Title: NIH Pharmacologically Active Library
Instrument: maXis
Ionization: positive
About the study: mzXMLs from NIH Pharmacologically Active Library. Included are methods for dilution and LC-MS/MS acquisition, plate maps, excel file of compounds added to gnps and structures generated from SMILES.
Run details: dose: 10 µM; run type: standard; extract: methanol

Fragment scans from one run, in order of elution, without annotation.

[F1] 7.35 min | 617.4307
strong (>30%): 223.1654 235.1251 310.1666 313.1391 320.1513 371.1541 446.2809 520.6057 574.2911 580.4555

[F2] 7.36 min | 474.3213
strong (>30%): 250.0632 306.1252 362.1901 471.3630
medium (5-30%): 174.0337 251.0629 252.0655 307.1301 363.1879 472.3632

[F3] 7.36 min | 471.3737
strong (>30%): 250.0620 306.1242 362.1851
medium (5-30%): 183.0694 220.9234 233.0424 251.0622 296.1779 307.1241 363.1927

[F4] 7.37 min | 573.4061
strong (>30%): 152.0138 206.9893 214.9124 346.2791 371.1543 418.2431 496.2875 510.4251 519.2239 535.4049

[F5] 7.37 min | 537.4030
strong (>30%): 496.2909 497.2952
medium (5-30%): 145.0623 251.1584 282.2809 381.8008 431.2898 496.1376 497.3637 498.3026

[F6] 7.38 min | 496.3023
strong (>30%): 109.1044 137.1177 205.1241 207.1156 268.7215 296.1715 308.1334 425.1374 476.3550 494.3048

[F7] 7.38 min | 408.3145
strong (>30%): 130.0403 250.1782
medium (5-30%): 108.0448 109.0587 145.0817 164.0998 176.9919 184.8888 226.1520 377.2146

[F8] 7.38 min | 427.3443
strong (>30%): 427.3381
medium (5-30%): 147.1241 159.1056 212.9100 213.0262 246.1937 276.1985 376.2566 379.9292 393.9522

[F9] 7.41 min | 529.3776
strong (>30%): 529.3736
medium (5-30%): 179.0632 184.8810 311.1354 481.2674 485.0428 486.3894 522.0609 527.3401 527.4283

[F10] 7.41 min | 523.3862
strong (>30%): 124.9682 147.0951 184.0700 209.1139 260.1291 264.1241 317.1428 353.7227 358.1534 523.3815

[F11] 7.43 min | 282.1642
strong (>30%): 120.0559 180.0839 182.0879 196.1174 210.1295 226.0982
medium (5-30%): 108.0537 183.0677 195.0988 264.1763

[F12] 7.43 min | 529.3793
strong (>30%): 121.0698 212.1351 223.1330 252.1784 311.2792 331.1741 385.2192 417.3879 491.3617 522.7338

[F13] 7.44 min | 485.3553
strong (>30%): 93.0666 166.7928 171.1025 204.0449 213.1596 214.1516 382.2056 476.9368 483.3593 483.4964

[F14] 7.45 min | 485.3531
strong (>30%): 87.0091 107.0848 169.0806 251.1492 273.1078 276.0727 317.2171 345.6946 370.0435 483.3741

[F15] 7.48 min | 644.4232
strong (>30%): 132.9639 200.8564 226.9547 235.1407 284.8316 330.9317 420.1727 473.3492 642.6030 644.4162

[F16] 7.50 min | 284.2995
strong (>30%): 88.0742 97.0678 105.0677 111.1176 146.0036 164.9932 172.1194 182.0933 211.1304 223.1329

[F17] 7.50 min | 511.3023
strong (>30%): 107.8626 133.0740 149.1320 223.9602 225.1412 229.1582 345.1765 355.2475 468.2446 490.4048

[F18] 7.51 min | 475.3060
strong (>30%): 251.0476 307.1098 363.1696
medium (5-30%): 147.1202 175.0149 252.0515 293.2124 308.1139 364.1728 473.3560

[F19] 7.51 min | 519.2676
strong (>30%): 519.2598
medium (5-30%): 151.0730 197.0832 229.9779 251.0561 285.0096 350.2312 363.1633 381.2852 517.3633

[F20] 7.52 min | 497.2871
strong (>30%): 149.0640 171.0218 174.9878 175.1484 184.8906 226.9486 267.1250 308.1269 385.1528 441.2106

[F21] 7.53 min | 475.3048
strong (>30%): 251.0451 307.1080
medium (5-30%): 147.1199 175.0147 252.0488 308.1155 363.1731 364.1736 365.1794 475.2982

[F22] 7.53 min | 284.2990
strong (>30%): 82.0705 150.1278 171.0973 198.1295 219.8746 224.1509 238.1422 240.1632 242.1474 267.1087

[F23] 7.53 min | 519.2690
strong (>30%): 198.8418 198.9905 289.1506 307.1064 316.1509 346.1905 409.1222 479.2674 481.2671 517.3621

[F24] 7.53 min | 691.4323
strong (>30%): 197.1027 291.0557 311.2967 405.9120 479.2625 495.3093 518.2748 519.2673 594.5325 640.9288

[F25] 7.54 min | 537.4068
strong (>30%): 441.2118 497.2767 498.2843
medium (5-30%): 200.0110 308.1152 363.1651 365.1933 384.3408 444.7313 495.2547

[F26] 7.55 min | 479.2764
strong (>30%): 251.0459 252.0514 253.0568 364.1742
medium (5-30%): 108.0798 165.1031 175.0126 216.0314 307.1055 308.1118

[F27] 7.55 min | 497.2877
strong (>30%): 116.0789 131.0908 162.9924 188.9433 233.2218 363.1688 385.1615 441.2142 442.2220 495.2660

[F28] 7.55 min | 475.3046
strong (>30%): 251.0468 307.1093
medium (5-30%): 252.0490 269.0556 289.1004 308.1137 363.1744 364.1853 401.2208 402.2282

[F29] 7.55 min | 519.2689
strong (>30%): 479.2693 480.2758
medium (5-30%): 190.8796 233.9792 251.0509 343.3191 401.2207 438.0827 503.2296 503.3143

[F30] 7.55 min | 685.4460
strong (>30%): 190.1269 226.1038 228.1674 322.2276 427.1912 519.2551 520.2645 534.2176 659.4875 674.7393

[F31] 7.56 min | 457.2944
strong (>30%): 289.0983 345.1601 401.2248 402.2284
medium (5-30%): 149.1272 225.8136 348.9882 403.2353 404.2375 457.2947

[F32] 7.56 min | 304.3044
strong (>30%): 286.2160 287.2229 302.2463
medium (5-30%): 143.0439 172.9428 212.2364 230.1520 245.1733 271.1934 272.2012

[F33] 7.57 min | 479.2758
strong (>30%): 125.9087 143.9760 165.9377 233.0271 251.0465 252.0499 307.1068 308.1120 424.2505 476.3323

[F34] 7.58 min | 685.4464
strong (>30%): 190.0911 299.1341 331.2063 519.2607 520.2670 520.3015 572.7087 623.2798 655.4399 683.4421

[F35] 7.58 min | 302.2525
strong (>30%): 212.2372 272.1959 286.2149 287.2225
medium (5-30%): 91.0568 145.0526 159.1052 161.0820 230.1499 288.2541

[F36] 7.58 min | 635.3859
strong (>30%): 159.0768 177.0907 205.0843 211.0948 251.0911 575.3555 576.3538 632.4319 633.4312 635.3832

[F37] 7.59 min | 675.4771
strong (>30%): 123.1127 135.1320 136.1124 155.9627 255.0561 269.1126 463.2616 482.1008 495.2777 619.3359

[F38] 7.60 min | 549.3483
strong (>30%): 151.0733 179.0715 185.0822 225.0754 226.0816 437.2168 438.2172 489.3322 490.3156 547.3911

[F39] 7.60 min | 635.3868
strong (>30%): 131.0878 151.0680 159.0815 187.0734 205.0880 233.0798 251.0932 269.0997 326.1585 633.4088

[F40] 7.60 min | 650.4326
strong (>30%): 154.0862 284.1450 396.2758 590.4031 591.3806 591.4007 591.4122 647.4374 648.4267 650.4238

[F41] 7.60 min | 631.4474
strong (>30%): 187.0742 205.0926 223.0971 233.0826 237.1069 251.0894 460.2552 463.2339 575.3655 629.5464

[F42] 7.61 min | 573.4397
strong (>30%): 573.4341
medium (5-30%): 105.0656 156.0722 181.0606 265.1182 287.1469 331.2426 463.2550 519.2622 531.8967

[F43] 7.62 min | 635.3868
strong (>30%): 205.0835 233.0792 251.0910 269.1084 632.4161 633.4202 635.3793
medium (5-30%): 576.3688 632.4229 633.1429

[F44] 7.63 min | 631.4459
strong (>30%): 187.0756 570.4100 572.3851 631.4366
medium (5-30%): 204.8048 269.0945 300.1992 303.9940 575.3521 629.0580

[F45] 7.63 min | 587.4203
strong (>30%): 587.4120
medium (5-30%): 296.1816 307.1216 351.8012 377.8796 395.2686 472.0597 519.2626 520.2598 584.8754

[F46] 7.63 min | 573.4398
strong (>30%): 440.0806 570.7205 573.4380
medium (5-30%): 108.9402 142.9464 184.8873 463.9566 530.4433 538.3014 552.3741

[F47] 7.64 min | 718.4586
strong (>30%): 117.0847 135.1183 159.0929 497.2743 498.2789 498.6505 501.8778 606.3168 658.4238 718.4550

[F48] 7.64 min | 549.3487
strong (>30%): 133.0659 161.0594 179.0686 183.0655 189.0526 207.0645 225.0777 377.1966 489.3193 549.3442

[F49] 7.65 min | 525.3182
strong (>30%): 105.0781 133.0603 161.1355 167.0604 179.0672 183.0590 189.0557 275.1174 481.3463 523.7999

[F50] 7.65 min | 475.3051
strong (>30%): 172.1140 251.0463 307.1069 308.1110 363.1793
medium (5-30%): 94.0659 108.0882 135.0838 215.1148 473.3455

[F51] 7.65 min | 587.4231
strong (>30%): 138.1381 205.1241 406.8835 423.2315 489.3439 520.2734 584.4534 585.3824 585.4143 585.4844

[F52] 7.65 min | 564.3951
strong (>30%): 240.1203 258.1374 275.1261 282.2815 352.2646 370.2623 483.3820 504.3660 525.3083 562.3633

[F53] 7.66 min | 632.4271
strong (>30%): 158.9648 216.1346 251.0920 262.1382 269.0872 427.1919 461.2709 573.4146 575.3506 630.4088

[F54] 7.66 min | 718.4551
strong (>30%): 137.0991 157.1759 305.1927 321.3391 360.1792 416.4701 442.9666 497.2793 498.2761 716.4232

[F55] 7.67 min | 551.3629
strong (>30%): 121.0669 133.0637 139.0771 161.0558 167.0686 179.0703 185.0815 207.0666 225.0778 491.3375

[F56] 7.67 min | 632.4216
strong (>30%): 266.1380 293.1652 433.2520 572.3951 630.3888 632.4123
medium (5-30%): 151.0830 308.1469 519.2728 573.3953

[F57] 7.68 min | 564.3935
strong (>30%): 240.1273 258.1324 262.1780 277.1852 370.2679 392.2386 451.2191 504.3716 561.3952
medium (5-30%): 268.1836

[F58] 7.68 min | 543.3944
strong (>30%): 122.0993 157.0612 167.0742 176.1272 185.0787 240.2036 258.1429 434.2534 450.4964 540.4420

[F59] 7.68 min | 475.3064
strong (>30%): 251.0469 307.1055 363.1726
medium (5-30%): 240.9321 308.1028 314.1339 364.1765 367.2009 412.9722 473.3712

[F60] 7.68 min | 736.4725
strong (>30%): 331.1673 331.2216 370.1930 482.2875 482.3195 521.2612 594.4390 651.4905 736.4646 736.4818

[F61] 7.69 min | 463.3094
strong (>30%): 121.1028 177.1641 228.1348 273.1474 278.2133 351.1770 352.1782
medium (5-30%): 193.0833 298.0824 461.3627

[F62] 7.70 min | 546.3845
strong (>30%): 165.0530 276.1158 360.1942 378.1895 434.2527 435.2509 489.2965 489.3290 543.3860 544.3828

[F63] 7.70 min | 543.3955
strong (>30%): 543.3961
medium (5-30%): 130.9885 142.0437 147.1121 203.0655 220.1052 327.1844 347.2174 432.2417 434.2560

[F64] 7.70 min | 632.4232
strong (>30%): 133.0719 158.9610 211.1075 223.1540 226.0473 248.1337 270.1525 410.3595 460.2337 630.4123

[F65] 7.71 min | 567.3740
strong (>30%): 98.9793 129.9859 147.1169 157.1019 177.0264 184.8892 219.1743 251.1400 363.2670 564.3783

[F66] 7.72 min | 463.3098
strong (>30%): 123.1196 141.0561 174.0283 183.0293 185.1301 348.1452 351.1797 392.1845 430.2784 461.2985

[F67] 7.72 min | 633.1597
strong (>30%): 149.0442 184.8784 204.1444 219.1672 225.0489 233.0823 269.0008 300.0649 465.2997 631.4147

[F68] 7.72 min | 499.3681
strong (>30%): 137.0594 149.1347 173.1368 213.0204 355.9085 369.2747 391.2117 470.1765 476.9286 497.4799

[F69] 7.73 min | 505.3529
strong (>30%): 124.1220 347.2656 391.2038 393.2293 465.2911 502.3620 502.4178 503.3276
medium (5-30%): 225.1057 321.1263

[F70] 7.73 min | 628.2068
strong (>30%): 149.0432 184.8939 266.9942 281.0439 285.0131 300.0615 341.0052 355.0716 356.0727 625.3941

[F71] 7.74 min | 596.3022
strong (>30%): 138.9908 222.1146 303.1515 331.1201 398.6989 429.1644 441.1897 441.2523 497.2887 557.3818

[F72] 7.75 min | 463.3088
strong (>30%): 141.0562 210.0879 211.0352 233.1498 331.1780 461.3743 463.3078
medium (5-30%): 252.8839 350.1570 351.1633

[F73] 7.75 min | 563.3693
strong (>30%): 153.0931 560.5250 561.3945 563.3754
medium (5-30%): 107.0869 169.0962 178.0925 181.0850 184.8902 395.1856

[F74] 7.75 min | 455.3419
strong (>30%): 455.3354
medium (5-30%): 109.1044 169.0962 345.1573 366.2136 383.1013 391.0737 413.2673 437.3378 453.3394

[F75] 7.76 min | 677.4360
strong (>30%): 234.0800 505.2801 537.4062 551.3167 565.3006 566.2930 615.3939 617.4212 618.4031 675.4714

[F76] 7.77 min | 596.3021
strong (>30%): 596.2939
medium (5-30%): 98.9852 122.0969 147.1120 191.1025 292.8854 462.2819 497.2674 560.2892 593.4094

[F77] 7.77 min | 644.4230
strong (>30%): 158.9649 207.1369 262.1373 274.1382 302.1433 320.1461 472.2615 474.2738 584.3931 585.3740

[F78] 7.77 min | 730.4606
strong (>30%): 171.0805 233.1534 558.3009 560.3174 728.4928 730.4543
medium (5-30%): 107.9660 166.1277 306.1684 686.4418

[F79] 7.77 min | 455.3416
strong (>30%): 184.0079 206.0485 209.0448 243.2016 307.1949 347.9704 372.0326 375.0143 385.1646 455.3409

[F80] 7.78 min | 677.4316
strong (>30%): 279.0901 393.1588 505.2842 617.4014 675.4595 677.4271
medium (5-30%): 166.1226 185.0217 458.2852 537.4105

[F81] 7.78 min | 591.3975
strong (>30%): 129.9928 227.2006 326.1086 335.2104 346.2535 474.9050 479.2700 545.3605 587.8305 591.3903

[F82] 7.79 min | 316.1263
strong (>30%): 105.0417 105.0702 119.0880 126.0097 154.0125 196.0813 197.0835 260.0576 261.0601 300.2352

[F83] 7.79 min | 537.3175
strong (>30%): 181.1239 282.2740 537.3115
medium (5-30%): 137.1082 150.1268 154.9826 184.9782 220.8821 269.2401 534.8249

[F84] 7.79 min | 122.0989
strong (>30%): 106.0634 107.0736 108.0818 118.0666 120.0841 122.0989

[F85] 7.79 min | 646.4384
strong (>30%): 176.1401 228.1333 280.1566 320.1396 534.3016 586.4017 644.4038 646.4299
medium (5-30%): 207.1371 417.2556

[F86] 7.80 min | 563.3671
strong (>30%): 151.0769 179.0707 197.0798 279.0846 389.2530 391.2100 503.3217 560.3928 561.3906 563.3632

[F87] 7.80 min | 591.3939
strong (>30%): 479.2672 480.2610 589.4104
medium (5-30%): 135.1136 282.1439 311.3071 367.1486 448.2384 460.1657 546.3564

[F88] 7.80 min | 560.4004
strong (>30%): 179.0692 197.0820 391.2006
medium (5-30%): 76.0546 217.9370 236.1210 448.2596 503.3201 527.4401 558.3902

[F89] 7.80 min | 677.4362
strong (>30%): 189.0882 237.1285 298.1094 303.9105 371.1697 393.1501 419.2888 507.2770 617.4032 677.4293

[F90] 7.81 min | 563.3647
strong (>30%): 133.0650 135.0820 151.0745 179.0701 197.0823 279.0892 561.3987 563.3608
medium (5-30%): 391.2072 560.3821

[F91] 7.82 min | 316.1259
strong (>30%): 121.0108 154.0175 174.1017 189.1103 197.0789 260.0564 261.0638 300.2345 301.0930 316.1281

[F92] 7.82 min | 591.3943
strong (>30%): 591.3875
medium (5-30%): 117.0502 240.8670 285.8132 286.8000 367.1352 461.1827 479.2586 481.2715 589.3966

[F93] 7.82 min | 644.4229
strong (>30%): 152.1084 234.1556 320.1483 472.2646 478.3295 528.3183 532.2878 533.3089 584.3926 642.4095

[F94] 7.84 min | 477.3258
strong (>30%): 153.0546 365.1910
medium (5-30%): 149.1417 154.0540 197.1110 253.0668 305.1669 366.1989 417.2812 475.3253

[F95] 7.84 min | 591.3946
strong (>30%): 479.2557 480.2671 589.4075
medium (5-30%): 255.1611 272.9594 311.3070 461.2497 480.2354 517.3196 589.3701

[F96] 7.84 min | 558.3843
strong (>30%): 236.1297 272.1315 446.2518 500.3640
medium (5-30%): 97.0227 129.0751 160.0683 184.9024 216.1038 297.8208

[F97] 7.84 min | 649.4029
strong (>30%): 205.0863 223.0977 586.4083 646.4296 647.4307
medium (5-30%): 234.1491 244.1348 474.2821 568.4099 649.3937

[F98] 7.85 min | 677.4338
strong (>30%): 291.2389 383.1410 492.5886 495.2724 505.2780 566.2971 617.4020 618.4058 674.4481 675.4543

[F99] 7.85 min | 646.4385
strong (>30%): 205.0868 223.0952 234.1523 262.1446 278.1373 280.1518 414.2622 474.2847 586.4023 587.4115

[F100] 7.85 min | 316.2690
strong (>30%): 300.2312 301.2355
medium (5-30%): 72.0760 107.0229 118.0276 154.0128 160.1267 210.1289 286.2273 287.2313

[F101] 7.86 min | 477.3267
strong (>30%): 153.0568 365.1929
medium (5-30%): 107.0491 154.0604 252.1241 253.0683 305.1717 366.1940 417.3026 475.3286

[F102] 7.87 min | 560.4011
strong (>30%): 197.0812 208.1344 236.1250 305.1739 388.2433 446.2519 448.2666 500.3696 501.3777 558.3728

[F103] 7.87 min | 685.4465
strong (>30%): 140.0718 150.1348 197.0857 262.1416 267.0788 438.7902 469.2562 514.2219 543.2197 624.3777

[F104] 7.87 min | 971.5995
strong (>30%): 897.5057 898.5120
medium (5-30%): 857.4451 858.4459 859.4525 860.4629 869.5176 896.5035 899.5258 915.5107

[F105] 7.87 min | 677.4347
strong (>30%): 617.4005 618.4141
medium (5-30%): 189.0924 235.0932 273.1728 323.1708 366.1782 495.2540 505.2720 675.4693

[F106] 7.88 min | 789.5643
strong (>30%): 207.1023 279.0687 279.0911 505.2847 565.2863 617.4139 729.5210 730.5294 786.5739 787.5856

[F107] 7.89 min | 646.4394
strong (>30%): 216.1326 414.2627 586.4029 646.4330
medium (5-30%): 205.0853 234.1427 283.1189 474.2820 534.3037 589.3696

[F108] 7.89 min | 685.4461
strong (>30%): 188.1177 227.1641 227.8846 277.1213 285.0157 289.1737 326.8235 359.0269 574.3308 683.7793

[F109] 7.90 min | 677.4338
strong (>30%): 157.1230 261.0762 393.1693 439.2102 551.3210 552.3283 617.4017 618.4298 674.8829 677.4354

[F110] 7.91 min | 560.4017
strong (>30%): 162.1282 163.1102 190.1246 236.1275 305.1751 388.2454 448.2663 449.2653 500.3698 501.3767

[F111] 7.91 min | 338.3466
strong (>30%): 79.9033 91.0595 91.0937 107.0819 133.0797 238.2515 256.2632
medium (5-30%): 105.0718 206.1597 224.1239

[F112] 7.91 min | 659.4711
strong (>30%): 223.1404 224.1485 246.1121 269.1479 306.2057 334.1286 417.2708 418.2777 547.3322 599.4406

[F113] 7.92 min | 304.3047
strong (>30%): 91.0560 92.0566 144.0408 182.9859 194.9854 196.9702 212.2373 229.1425 242.1473 304.3014

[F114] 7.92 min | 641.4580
strong (>30%): 153.0550 205.1731 317.1861 388.2387 469.2949 477.3207 478.3227
medium (5-30%): 171.0608 524.3659 639.3801

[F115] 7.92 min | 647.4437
strong (>30%): 153.0560 207.1366 234.1467 262.1408 414.2681 494.3544 587.4092 645.3953 645.4688 647.4347

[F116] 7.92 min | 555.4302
strong (>30%): 236.1292 237.1366 391.2761 392.2762
medium (5-30%): 163.1079 197.1250 208.1420 279.1711 392.2884 552.5985

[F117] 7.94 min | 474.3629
strong (>30%): 250.1084 362.2295 365.1955
medium (5-30%): 109.1043 166.1021 177.0156 305.1727 322.1384 443.7120 471.3874

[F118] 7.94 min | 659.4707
strong (>30%): 223.1431 269.1478 333.1362 353.2112 381.2801 443.3232 465.3274 487.3092 577.4531 599.4406
